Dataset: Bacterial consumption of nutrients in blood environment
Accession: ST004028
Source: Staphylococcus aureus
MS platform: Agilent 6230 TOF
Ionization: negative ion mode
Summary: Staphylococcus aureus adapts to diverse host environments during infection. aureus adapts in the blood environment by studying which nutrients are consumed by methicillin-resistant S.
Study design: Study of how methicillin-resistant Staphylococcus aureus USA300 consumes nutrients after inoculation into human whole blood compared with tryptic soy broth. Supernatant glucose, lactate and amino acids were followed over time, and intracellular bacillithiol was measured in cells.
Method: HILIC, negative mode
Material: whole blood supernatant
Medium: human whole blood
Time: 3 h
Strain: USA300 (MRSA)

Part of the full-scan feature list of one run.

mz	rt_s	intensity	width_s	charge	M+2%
425.036	110	1.3e5	8	-	-
307.005	110	1.2e5	23	-	-
1055.892	111	8.5e4	135	-	-
650.230	111	6.9e4	12	1	-
753.234	111	6.5e4	25	1	12
144.922	114	4.6e5	8	-	-
1065.925	114	5.9e4	6	1	-
649.152	115	7.6e4	11	-	-
735.336	115	4.8e4	11	1	25
769.109	115	4.7e4	10	-	-
721.321	115	4.0e4	10	1	26
551.174	116	4.3e5	14	1	6
304.990	116	5.2e4	17	-	-
411.020	117	3.3e5	10	1	-
313.042	117	3.2e5	11	1	4
512.822	117	2.4e5	10	1	14
610.798	117	1.6e5	10	1	9
292.922	118	4.7e6	12	1	3
194.945	118	2.6e6	13	1	3
409.145	118	1.7e6	17	1	9
423.160	118	1.4e6	17	1	8
96.969	118	7.8e5	49	-	-
395.128	118	6.6e5	18	1	8
437.175	118	5.3e5	18	1	10
390.899	118	3.5e5	11	-	-
412.881	118	1.5e5	26	-	-
78.958	118	1.4e5	28	-	-
334.882	118	1.1e5	8	-	-
352.889	118	1.1e5	8	-	-
215.059	118	9.5e4	5	1	-
176.936	118	8.9e4	15	-	-
510.857	118	8.8e4	24	-	-
318.884	118	5.7e4	7	-	-
112.936	118	5.3e4	43	-	-
432.856	118	5.2e4	8	-	-
336.885	118	4.8e4	7	-	-
196.894	119	2.0e5	18	-	-
306.938	119	1.4e5	18	-	-
254.913	119	1.3e5	8	1	38
592.236	119	7.6e4	7	1	-
272.923	119	6.1e4	8	-	-
242.993	119	5.2e4	7	-	-
261.036	119	4.8e4	7	-	-
199.036	120	4.9e5	7	1	36
226.055	120	2.1e5	6	-	-
438.031	120	5.0e4	9	-	-
493.173	121	1.1e5	8	-	-
475.233	121	5.6e4	8	1	46
591.147	121	5.1e4	7	-	-
340.054	121	4.3e4	9	-	-
489.246	121	4.0e4	8	1	-
452.106	122	5.9e4	18	-	-
294.004	123	7.7e5	27	1	7
489.958	124	4.6e4	25	-	-
391.981	125	4.4e4	26	-	-
393.068	127	4.4e4	8	-	-
354.069	128	9.5e4	10	1	-
511.939	128	5.6e4	27	-	-
452.047	129	8.9e4	9	1	-
132.946	131	5.8e5	122	-	-
1065.924	131	9.6e4	121	1	13
115.919	131	6.0e4	87	-	-
144.922	132	6.0e5	100	-	-
145.922	132	8.2e4	99	-	-
493.175	134	5.3e4	7	1	-
537.895	136	3.8e4	6	-	-
417.936	137	1.5e5	15	1	8
319.960	137	4.7e4	14	-	-
662.910	137	4.0e4	15	1	-
667.966	139	5.1e4	10	1	18
124.006	141	5.6e5	10	-	-
221.983	141	4.0e5	12	1	7
249.018	141	2.3e5	6	1	10
444.974	141	1.6e5	10	1	12
472.012	141	1.3e5	8	1	15
346.997	141	8.0e4	8	1	13
597.027	141	3.8e4	6	-	-
381.108	144	4.5e4	10	1	-
354.069	146	9.3e4	11	1	-
568.268	146	6.0e4	14	1	-
582.284	146	4.7e4	12	1	-
452.047	147	6.5e4	10	1	-
493.243	147	4.5e4	9	1	-
135.969	150	1.7e5	150	-	-
412.880	150	7.2e4	9	-	-
124.985	151	1.3e5	59	-	-
487.129	151	4.1e4	15	-	-
231.931	154	7.1e4	88	-	-
444.974	157	9.0e4	12	-	-
221.983	159	3.4e5	13	-	-
249.019	159	3.4e5	8	-	-
472.012	159	1.3e5	9	1	17
346.998	159	6.1e4	10	-	-
124.006	160	7.1e5	12	-	-
597.027	160	4.8e4	7	1	20
436.182	160	3.9e4	12	-	-
466.123	162	5.4e4	12	-	-
271.003	162	3.9e4	11	-	-
132.868	168	1.1e5	45	-	-
159.969	170	2.6e5	70	-	-
175.980	172	1.1e5	77	-	-
234.988	173	5.0e4	179	1	-
621.229	174	3.8e4	13	-	-
523.253	175	5.9e4	14	-	-
982.989	178	2.7e5	115	-	-
391.100	179	1.0e5	12	1	36
453.101	179	4.5e4	12	-	-
667.301	179	4.1e4	14	1	-
478.291	180	4.0e4	11	1	-
225.059	183	4.1e4	12	-	-
215.031	184	3.1e5	13	1	34
983.992	184	6.2e4	118	-	-
476.276	185	5.7e4	11	-	-
242.051	186	7.8e4	15	-	-
199.803	189	4.9e4	54	-	-
61.988	192	4.5e6	99	-	-
153.867	192	1.4e5	75	-	-
155.864	192	9.6e4	65	-	-
195.809	192	8.7e4	52	-	-
197.806	194	1.0e5	54	-	-
523.321	196	4.1e4	65	1	-
523.251	197	6.6e4	15	1	-
237.958	197	4.6e4	17	-	-
212.924	198	4.9e4	34	-	-
391.100	205	1.3e5	14	1	35
418.118	205	5.1e4	15	1	-
377.085	205	5.0e4	51	1	-
495.302	211	1.7e5	82	1	42
134.893	212	6.7e5	84	-	-
522.321	212	9.8e4	72	-	-
735.453	212	5.0e4	55	-	-
182.030	213	7.9e4	82	-	-
136.890	214	2.5e5	82	1	-
136.942	215	8.0e4	85	-	-
135.893	218	8.2e4	79	-	-
539.137	221	7.2e4	15	1	40
192.939	224	4.1e4	89	-	-
161.967	228	8.9e4	105	1	-
208.937	228	4.0e4	74	-	-
237.952	231	7.2e4	56	-	-
239.944	234	6.6e4	50	-	-
319.917	236	5.4e4	39	-	-
294.898	239	6.1e4	42	-	-
292.914	241	1.2e5	33	-	-
221.953	242	4.0e4	78	-	-
196.930	243	4.8e4	77	-	-
317.921	244	3.9e4	34	-	-
816.529	247	4.3e4	32	1	-
487.304	249	8.0e4	11	1	35
539.137	251	3.8e4	15	1	38
194.934	254	7.3e4	53	-	-
228.983	255	6.5e4	641	-	-
214.955	256	5.1e4	65	-	-
89.024	260	4.1e4	86	-	-
826.558	263	8.9e4	33	1	-
140.985	264	4.4e4	115	-	-
213.964	266	6.1e4	75	-	-
194.968	267	5.1e4	50	-	-
212.963	269	7.3e5	75	-	-
487.304	269	7.5e4	10	1	40
828.571	269	4.4e4	34	1	-
144.976	270	5.7e5	71	-	-
142.978	270	4.3e5	140	-	-
234.031	271	4.1e4	145	-	-
100.967	273	9.6e4	70	-	-
274.944	275	1.3e5	69	-	-
98.971	276	1.5e5	69	-	-
802.558	276	1.3e5	37	1	-
792.529	276	4.3e4	38	1	49
870.546	276	3.9e4	37	-	-
210.968	279	1.2e6	71	-	-
126.986	280	6.7e4	68	1	-
119.035	281	9.9e4	93	-	-
211.969	283	9.5e4	71	-	-
272.950	285	2.1e5	39	-	-
208.952	286	4.7e4	21	-	-
145.975	286	3.9e4	72	-	-
180.971	287	5.0e4	50	-	-
132.942	289	1.2e5	11	-	-
119.946	289	4.3e4	82	-	-
93.007	290	8.0e4	107	-	-
197.962	291	1.7e5	25	-	-
573.318	291	1.6e5	48	1	-
286.951	291	5.4e4	27	-	-
136.861	292	5.4e4	33	-	-
146.968	293	3.0e5	76	-	-
270.954	293	5.7e4	29	1	-
208.957	293	5.1e4	6	-	-
352.922	295	6.5e4	41	1	78
290.941	297	2.8e5	45	1	-
288.945	297	1.2e5	36	-	-
368.920	297	4.0e4	22	1	-
370.914	298	8.0e4	18	-	-
136.882	299	6.9e4	7	-	-
701.190	299	6.6e4	11	1	42
711.218	299	5.4e4	11	1	11
134.884	300	1.9e5	13	-	-
292.935	300	1.6e5	46	1	-
217.008	301	8.6e4	12	-	-
237.952	302	5.9e4	21	-	-
